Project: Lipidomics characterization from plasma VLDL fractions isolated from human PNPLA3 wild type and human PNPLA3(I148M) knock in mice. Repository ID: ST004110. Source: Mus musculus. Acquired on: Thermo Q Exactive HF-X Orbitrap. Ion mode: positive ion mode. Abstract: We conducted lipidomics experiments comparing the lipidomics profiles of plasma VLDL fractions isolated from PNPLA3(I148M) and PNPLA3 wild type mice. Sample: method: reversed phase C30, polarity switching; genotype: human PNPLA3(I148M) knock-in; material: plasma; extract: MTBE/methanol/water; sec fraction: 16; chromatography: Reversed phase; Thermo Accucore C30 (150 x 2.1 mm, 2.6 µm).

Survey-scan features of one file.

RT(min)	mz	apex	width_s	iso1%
25.37	251.1865	2.0e6	9	16
25.37	299.1824	2.0e6	10	14
25.37	331.1722	1.8e6	7	-
25.37	327.1773	1.8e6	7	-
25.37	325.1980	1.6e6	8	-
25.37	337.1602	1.3e6	8	-
25.37	323.1823	1.3e6	7	-
25.37	353.1542	1.3e6	8	-
25.37	241.1658	1.2e6	21	-
25.37	237.1345	1.2e6	9	-
25.37	367.1703	1.1e6	5	-
25.37	215.1139	1.1e6	10	-
25.37	313.1979	1.0e6	11	-
25.37	329.1930	9.1e5	7	-
25.37	365.2043	9.1e5	6	-
25.37	297.1668	8.9e5	8	-
25.37	268.1401	8.2e5	7	-
25.37	335.2186	7.8e5	10	-
25.37	313.1615	7.8e5	6	-
25.37	363.2250	7.7e5	6	-
25.37	249.1708	7.1e5	12	-
25.37	265.2022	6.5e5	13	-
25.37	268.1767	6.3e5	16	-
25.37	263.1866	6.0e5	8	-
25.37	362.9262	5.9e5	5	-
25.37	355.2087	5.7e5	6	-
25.37	252.1816	5.7e5	20	-
25.37	282.1559	5.4e5	7	-
25.37	288.9218	5.4e5	6	-
25.37	429.2205	5.2e5	4	-
25.38	211.1553	4.3e7	6	10
25.38	223.1917	5.0e6	6	13
25.38	339.1774	3.3e6	7	11
25.38	209.1398	3.0e6	9	12
25.38	353.1929	2.4e6	6	-
25.38	235.1553	1.9e6	6	13
25.38	311.1823	1.9e6	8	15
25.38	345.1880	1.7e6	6	-
25.38	281.1719	1.5e6	7	-
25.38	240.1454	1.4e6	7	-
25.38	254.1611	1.1e6	8	-
25.38	309.2030	9.8e5	11	-
25.38	353.2293	8.4e5	18	-
25.38	269.1718	8.3e5	28	-
25.38	367.2086	7.9e5	6	-
25.38	307.1875	7.3e5	9	-
25.38	212.1516	6.7e5	8	-
25.38	351.1769	6.6e5	7	-
25.38	283.1874	6.1e5	30	-
25.38	453.2200	5.9e5	6	-
25.38	257.1606	5.8e5	12	-
25.38	321.1660	5.7e5	9	-
25.38	349.2342	5.7e5	12	-
25.38	455.2358	5.3e5	9	-
25.38	303.1563	5.2e5	7	-
25.40	221.1397	3.3e6	7	9
25.40	252.1443	2.5e6	5	-
25.40	207.1242	2.3e6	7	11
25.40	337.2344	1.4e6	9	-
25.40	339.2137	1.3e6	8	-
25.40	293.1718	1.0e6	11	-
25.40	337.1980	1.0e6	8	-
25.40	345.2758	9.5e5	7	-
25.40	283.2127	6.4e5	12	-
25.40	265.1771	6.4e5	12	-
25.40	249.1546	6.3e5	10	-
25.40	427.2413	5.9e5	6	-
25.40	351.2138	5.8e5	8	-
25.40	226.1301	5.6e5	11	-
25.41	209.1761	5.0e7	6	12
25.41	238.1663	1.6e6	7	-
25.41	365.2408	1.4e6	6	-
25.41	331.2602	1.3e6	8	17
25.41	265.2134	1.1e6	8	-
25.41	255.1562	1.0e6	30	-
25.41	321.2030	8.7e5	11	-
25.41	246.1013	8.6e5	10	26
25.41	362.1507	8.2e5	64	-
25.41	213.1709	8.2e5	18	-
25.41	243.1112	6.6e5	33	-
25.41	309.1666	6.1e5	8	-
25.41	235.1916	5.8e5	17	-
25.41	379.2201	5.8e5	8	-
25.41	319.2237	5.6e5	17	-
25.41	269.2334	5.2e5	10	-
25.43	323.2187	1.7e6	9	19
25.43	230.1237	1.4e6	10	-
25.43	253.1769	1.1e6	8	-
25.43	295.1875	1.1e6	29	-
25.43	261.0657	8.9e5	6	-
25.43	211.0927	6.5e5	13	-
25.43	210.1733	6.4e5	6	-
25.43	281.2334	5.7e5	18	-
25.43	347.2301	5.5e5	8	-
25.43	242.1976	5.4e5	12	-
25.43	279.1925	4.9e5	27	-
25.44	224.1507	1.1e6	11	-
25.44	295.2239	6.1e5	20	-
25.44	293.2082	5.7e5	23	-
25.46	398.3026	5.6e5	10	-
25.47	239.1865	1.1e7	13	13
25.47	255.2178	2.8e6	10	13
25.47	235.1301	2.0e6	16	11
25.47	243.1563	1.8e6	11	11
25.47	215.1615	8.7e5	12	-
25.47	225.1461	8.6e5	14	-
25.49	267.1927	1.7e6	16	13
25.50	333.2394	1.2e6	14	18
25.52	297.2031	1.8e6	20	12
25.52	271.1875	9.2e5	31	-
25.52	221.1761	8.6e5	23	15
25.53	265.2385	1.1e6	20	-
25.53	203.1503	9.4e5	24	-
25.53	335.2551	9.1e5	16	18
25.53	275.1228	8.4e5	15	-
25.53	249.1458	7.1e5	22	-
25.55	241.2021	5.0e6	13	15
25.59	225.1709	6.8e7	16	11
25.59	245.1720	3.1e6	16	9
25.59	257.1719	1.2e6	18	-
25.59	226.1678	1.0e6	16	-
25.59	253.1406	5.2e5	296	-
25.61	227.1865	2.0e6	28	-
25.61	227.1613	1.3e6	24	-
25.61	251.2229	1.1e6	26	19
25.70	227.0702	1.9e6	29	10
25.71	211.1166	7.3e6	21	8
25.73	245.0543	5.1e5	29	-
25.74	287.1823	6.3e5	26	-
25.74	218.0714	5.6e5	16	-
25.80	208.0395	1.3e6	38	10
25.97	223.0700	4.9e5	44	-
26.84	701.6196	2.4e6	3	50
26.84	681.6510	8.8e5	4	50
26.84	685.6248	8.4e5	3	44
26.84	369.3514	8.3e5	3	-
26.84	699.6041	7.6e5	3	-
26.84	282.2790	7.3e5	4	-
26.84	443.3345	6.9e5	3	-
26.84	415.3033	6.0e5	3	-
26.84	371.2770	5.9e5	3	-
26.84	753.6137	5.2e5	3	-
26.84	400.3216	5.1e5	3	-
26.84	487.3607	5.0e5	3	-
26.84	723.6018	5.0e5	3	45
26.85	352.3210	1.0e6	4	-
26.85	482.4055	9.9e5	4	27
26.85	526.4319	8.8e5	4	28
26.85	570.4582	8.0e5	4	36
26.85	438.3793	7.1e5	4	-
26.85	410.3478	6.3e5	5	29
26.85	468.3900	6.2e5	4	24
26.85	336.3259	6.1e5	4	-
26.85	614.4844	6.0e5	4	-
26.85	226.0121	5.6e5	5	-
26.85	354.3367	5.3e5	4	-
26.85	512.4161	4.9e5	4	28
26.87	242.0348	5.7e5	5	-
28.36	242.0348	6.6e5	4	-
28.53	242.0349	1.5e6	4	-
28.53	261.0659	7.9e5	4	-
28.53	226.0121	6.5e5	4	-
